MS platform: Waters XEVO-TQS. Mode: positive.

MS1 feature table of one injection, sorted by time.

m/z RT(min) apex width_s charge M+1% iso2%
130.864 1.38 1.4e7 51 - - -
131.312 1.38 1.3e7 55 - - -
131.376 1.38 1.1e7 29 - - -
130.672 1.38 1.1e7 45 - - -
144.184 1.38 1.1e7 18 - - -
74.251 1.38 6.6e6 24 - - -
74.379 1.38 6.6e6 12 - - -
160.770 1.38 6.0e6 41 - - -
74.315 1.38 5.7e6 16 - - -
128.238 1.38 5.3e6 16 - - -
127.982 1.38 5.1e6 20 - - -
111.460 1.38 4.8e6 8 - - -
177.611 1.38 4.5e6 49 - - -
126.061 1.38 4.5e6 16 - - -
171.080 1.38 4.5e6 12 - - -
73.739 1.38 4.3e6 18 - - -
149.179 1.38 4.0e6 22 - - -
114.213 1.38 3.9e6 31 - - -
134.194 1.38 3.8e6 12 - - -
136.051 1.41 4.3e7 6 - - -
135.731 1.41 3.9e7 8 - - -
136.179 1.41 3.8e7 6 - - -
136.115 1.41 3.8e7 6 - - -
135.923 1.41 3.8e7 8 - - -
136.243 1.41 3.6e7 6 - - -
135.987 1.41 3.4e7 6 - - -
136.371 1.41 3.4e7 10 - - -
135.795 1.41 3.3e7 6 - - -
136.307 1.41 3.3e7 6 - - -
135.859 1.41 3.1e7 6 - - -
135.667 1.41 2.8e7 10 - - -
131.056 1.41 1.6e7 51 - - -
131.248 1.41 1.4e7 49 - - -
130.800 1.41 1.2e7 49 - - -
131.440 1.41 1.0e7 18 - - -
178.060 1.41 1.0e7 20 - - -
130.608 1.41 9.9e6 53 - - -
148.987 1.41 4.9e6 33 - - -
176.971 1.41 4.6e6 24 - - -
114.021 1.41 3.9e6 29 - - -
109.090 1.44 6.2e6 22 - - -
239.149 1.48 1.2e7 14 - - -
238.957 1.48 1.1e7 12 - - -
239.021 1.48 1.0e7 12 - - -
239.213 1.48 9.9e6 12 - - -
239.277 1.48 9.9e6 8 - - -
239.085 1.48 9.2e6 12 - - -
239.405 1.48 8.9e6 8 - - -
239.341 1.48 8.8e6 10 - - -
238.893 1.48 7.8e6 12 - - -
238.765 1.48 7.7e6 12 - - -
238.701 1.48 5.8e6 12 - - -
285.252 1.48 3.8e6 10 - - -
238.829 1.51 7.2e6 12 - - -
239.469 1.51 6.2e6 14 - - -
284.676 1.55 4.0e6 14 - - -
284.804 1.55 3.3e6 10 - - -
284.932 1.58 4.3e6 14 - - -
381.936 1.58 3.2e6 8 - - -
226.918 1.65 1.8e7 16 - - -
227.239 1.65 1.7e7 12 - - -
226.982 1.65 1.7e7 20 - - -
227.303 1.65 1.4e7 12 - - -
227.367 1.65 1.4e7 10 - - -
227.046 1.65 1.3e7 27 - - -
227.175 1.65 1.2e7 27 - - -
227.110 1.65 1.2e7 27 - - -
227.431 1.65 1.2e7 16 - - -
282.947 1.65 1.1e7 10 - - -
226.854 1.65 1.0e7 24 - - -
283.075 1.65 1.0e7 12 - - -
283.331 1.65 9.9e6 12 - - -
226.790 1.65 9.8e6 31 - - -
282.883 1.65 9.0e6 12 - - -
283.459 1.65 8.9e6 14 - - -
227.495 1.65 8.7e6 24 - - -
282.755 1.65 8.5e6 8 - - -
226.726 1.65 7.7e6 37 - - -
227.559 1.65 7.6e6 31 - - -
226.662 1.65 6.7e6 20 - - -
227.623 1.65 6.5e6 33 - - -
300.299 1.65 5.6e6 12 - - -
114.149 1.65 4.0e6 29 - - -
227.751 1.65 3.7e6 10 - - -
226.598 1.65 3.6e6 14 - - -
144.952 1.68 1.3e8 131 - - -
207.196 1.68 1.6e7 33 - - -
207.068 1.68 1.5e7 24 - - -
283.203 1.68 1.4e7 10 - - -
283.395 1.68 1.4e7 10 - - -
283.139 1.68 1.4e7 10 - - -
283.011 1.68 1.2e7 8 - - -
283.267 1.68 1.1e7 12 - - -
283.523 1.68 1.1e7 8 - - -
206.748 1.68 9.2e6 27 - - -
283.587 1.68 8.0e6 10 - - -
283.651 1.68 7.9e6 12 - - -
300.107 1.68 5.7e6 8 - - -
300.427 1.68 5.0e6 10 - - -
292.615 1.68 4.9e6 63 - - -
